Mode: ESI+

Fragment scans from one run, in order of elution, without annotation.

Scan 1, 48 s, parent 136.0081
82.014 ... 247, 84.960 ... 10000, 85.963 ... 329, 86.956 ... 211, 86.993 ... 269, 100.024 ... 1429, 102.970 ... 2378, 105.003 ... 854, 110.009 ... 547, 118.035 ... 547, 120.981 ... 1121, 128.019 ... 5903, 129.020 ... 507

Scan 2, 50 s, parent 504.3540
84.960 ... 663, 158.928 ... 576, 176.938 ... 856, 186.923 ... 409, 204.933 ... 1188, 214.917 ... 1665, 222.944 ... 515, 232.928 ... 10000, 250.939 ... 6270, 344.876 ... 618, 362.886 ... 2976, 380.897 ... 1815, 474.834 ... 1458, 492.844 ... 1080

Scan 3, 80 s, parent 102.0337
79.018 ... 10000, 81.014 ... 253, 82.005 ... 314, 84.044 ... 487, 84.960 ... 399, 85.028 ... 451, 88.023 ... 4954, 90.001 ... 407, 91.010 ... 442, 91.023 ... 268, 97.008 ... 515

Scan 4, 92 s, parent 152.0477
88.004 ... 978, 97.009 ... 629, 100.014 ... 82, 101.025 ... 83, 110.060 ... 322, 115.964 ... 345, 124.076 ... 392, 128.020 ... 70, 129.020 ... 397, 134.060 ... 154, 134.096 ... 80, 137.084 ... 115, 138.980 ... 90, 152.047 ... 10000

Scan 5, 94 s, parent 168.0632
80.945 ... 369, 84.960 ... 10000, 85.963 ... 2008, 89.060 ... 1320, 102.970 ... 1968, 116.966 ... 4441, 120.980 ... 1357, 126.055 ... 1710, 126.972 ... 435, 128.950 ... 385, 139.982 ... 4121, 144.961 ... 913, 150.056 ... 364, 168.064 ... 3140

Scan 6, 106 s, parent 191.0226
90.948 ... 1578, 100.991 ... 856, 108.958 ... 385, 116.966 ... 1451, 119.002 ... 3113, 137.012 ... 1810, 139.982 ... 2246, 145.017 ... 911, 149.961 ... 3242, 163.028 ... 10000, 167.977 ... 3403, 172.977 ... 851, 181.038 ... 2620, 191.022 ... 1400

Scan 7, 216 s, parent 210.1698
87.044 ... 474, 130.017 ... 4448, 166.945 ... 3130, 184.956 ... 3032, 186.936 ... 647, 186.966 ... 629, 194.941 ... 10000

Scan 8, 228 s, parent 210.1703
87.044 ... 767, 109.066 ... 319, 130.017 ... 2935, 142.096 ... 334, 154.042 ... 334, 164.107 ... 414, 166.946 ... 2693, 184.957 ... 2759, 186.964 ... 539, 188.110 ... 371, 192.100 ... 410, 194.940 ... 10000, 204.939 ... 416

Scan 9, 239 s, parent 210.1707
87.044 ... 376, 130.017 ... 1912, 150.091 ... 365, 166.946 ... 2460, 176.980 ... 370, 184.957 ... 3738, 186.965 ... 1367, 194.941 ... 10000, 199.859 ... 403, 202.965 ... 402

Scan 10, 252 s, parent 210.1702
87.044 ... 371, 99.876 ... 367, 130.016 ... 1940, 166.946 ... 2396, 176.981 ... 445, 184.956 ... 3359, 186.965 ... 786, 192.101 ... 528, 194.941 ... 10000, 203.940 ... 415

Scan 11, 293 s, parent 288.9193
84.960 ... 2307, 90.977 ... 2925, 139.955 ... 568, 140.018 ... 568, 183.118 ... 608, 220.906 ... 747, 220.936 ... 676, 226.953 ... 605, 227.201 ... 2739, 237.908 ... 10000, 255.919 ... 1226, 265.902 ... 3398, 287.056 ... 546

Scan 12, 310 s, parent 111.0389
79.018 ... 10000, 83.049 ... 579, 88.004 ... 7085, 88.023 ... 4900, 97.010 ... 4141

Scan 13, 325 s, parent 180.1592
85.028 ... 9784, 87.044 ... 2676, 88.048 ... 4242, 89.060 ... 5009, 90.063 ... 8741, 107.070 ... 4633, 108.074 ... 8461, 116.972 ... 2914, 120.081 ... 9819, 121.065 ... 4746, 127.039 ... 8239, 152.070 ... 3181, 162.128 ... 10000, 174.985 ... 4586

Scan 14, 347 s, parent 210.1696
83.976 ... 8896, 97.992 ... 3550, 101.986 ... 4370, 116.002 ... 1992, 119.997 ... 2386, 125.002 ... 2456, 143.013 ... 4365, 145.976 ... 3208, 151.039 ... 1415, 163.987 ... 10000, 181.997 ... 2141, 186.965 ... 1514, 192.102 ... 1863, 194.941 ... 3501

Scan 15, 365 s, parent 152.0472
78.999 ... 138, 88.004 ... 2698, 97.010 ... 1599, 106.015 ... 103, 110.060 ... 125, 111.020 ... 279, 115.964 ... 695, 116.972 ... 114, 117.038 ... 112, 124.076 ... 1378, 129.020 ... 280, 133.974 ... 348, 138.980 ... 273, 152.047 ... 10000

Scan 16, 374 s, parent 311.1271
84.960 ... 1543, 102.970 ... 235, 170.049 ... 242, 188.059 ... 998, 198.044 ... 1548, 206.070 ... 298, 216.055 ... 10000, 234.065 ... 2015, 239.070 ... 223, 311.127 ... 584

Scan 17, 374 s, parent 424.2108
84.960 ... 620, 188.059 ... 461, 198.044 ... 1733, 216.055 ... 10000, 234.065 ... 1873, 311.127 ... 4099, 329.138 ... 306

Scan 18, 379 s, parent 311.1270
84.960 ... 1610, 102.970 ... 229, 170.049 ... 269, 188.059 ... 1008, 198.044 ... 1609, 206.070 ... 269, 216.055 ... 10000, 234.065 ... 1815, 311.127 ... 522

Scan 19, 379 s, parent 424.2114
84.960 ... 678, 188.059 ... 429, 198.044 ... 2096, 216.055 ... 10000, 234.065 ... 1805, 311.127 ... 4050, 329.138 ... 254

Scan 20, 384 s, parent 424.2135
84.960 ... 611, 188.059 ... 411, 198.043 ... 1562, 216.055 ... 10000, 234.065 ... 1703, 311.127 ... 4729, 329.139 ... 363

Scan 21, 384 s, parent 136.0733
91.054 ... 150, 97.992 ... 148, 104.040 ... 220, 105.039 ... 160, 113.046 ... 162, 114.091 ... 171, 115.047 ... 1687, 116.972 ... 550, 117.960 ... 208, 118.967 ... 182, 124.052 ... 1188, 126.956 ... 751, 134.060 ... 158, 136.073 ... 10000

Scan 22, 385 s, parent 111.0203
79.018 ... 2893, 88.004 ... 10000, 88.023 ... 1622, 97.010 ... 5254, 106.015 ... 213

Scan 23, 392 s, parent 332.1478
105.033 ... 1116, 140.068 ... 1058, 149.060 ... 10000, 238.990 ... 215

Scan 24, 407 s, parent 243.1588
95.049 ... 9248, 99.044 ... 4907, 101.060 ... 2325, 107.086 ... 3481, 109.065 ... 3162, 121.101 ... 2642, 123.081 ... 3564, 125.096 ... 3018, 143.106 ... 1979, 149.096 ... 9258, 153.091 ... 4719, 161.132 ... 1815, 167.107 ... 2749, 207.138 ... 10000

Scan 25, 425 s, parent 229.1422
93.070 ... 2757, 95.049 ... 2689, 95.085 ... 3240, 99.044 ... 3979, 107.086 ... 2361, 109.065 ... 3109, 121.101 ... 2528, 125.060 ... 2566, 133.101 ... 3472, 153.091 ... 7589, 175.112 ... 2576, 193.122 ... 6944, 211.133 ... 2689, 229.141 ... 10000

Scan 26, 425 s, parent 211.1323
81.070 ... 2322, 93.070 ... 2661, 95.086 ... 2375, 99.044 ... 7852, 109.065 ... 5034, 123.080 ... 2429, 133.101 ... 3350, 135.080 ... 3093, 137.060 ... 3040, 149.060 ... 3643, 151.112 ... 2844, 153.091 ... 10000, 193.123 ... 4199, 211.131 ... 7451

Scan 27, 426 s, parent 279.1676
120.081 ... 1237, 121.028 ... 563, 149.024 ... 305, 194.115 ... 10000, 215.059 ... 676, 233.070 ... 388

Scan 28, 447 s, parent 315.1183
105.034 ... 1847, 133.065 ... 1893, 149.060 ... 10000

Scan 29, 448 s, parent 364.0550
293.013 ... 10000, 307.001 ... 1470, 364.051 ... 3096

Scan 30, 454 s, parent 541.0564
92.049 ... 1030, 108.044 ... 1910, 116.028 ... 426, 156.011 ... 10000, 271.031 ... 6489
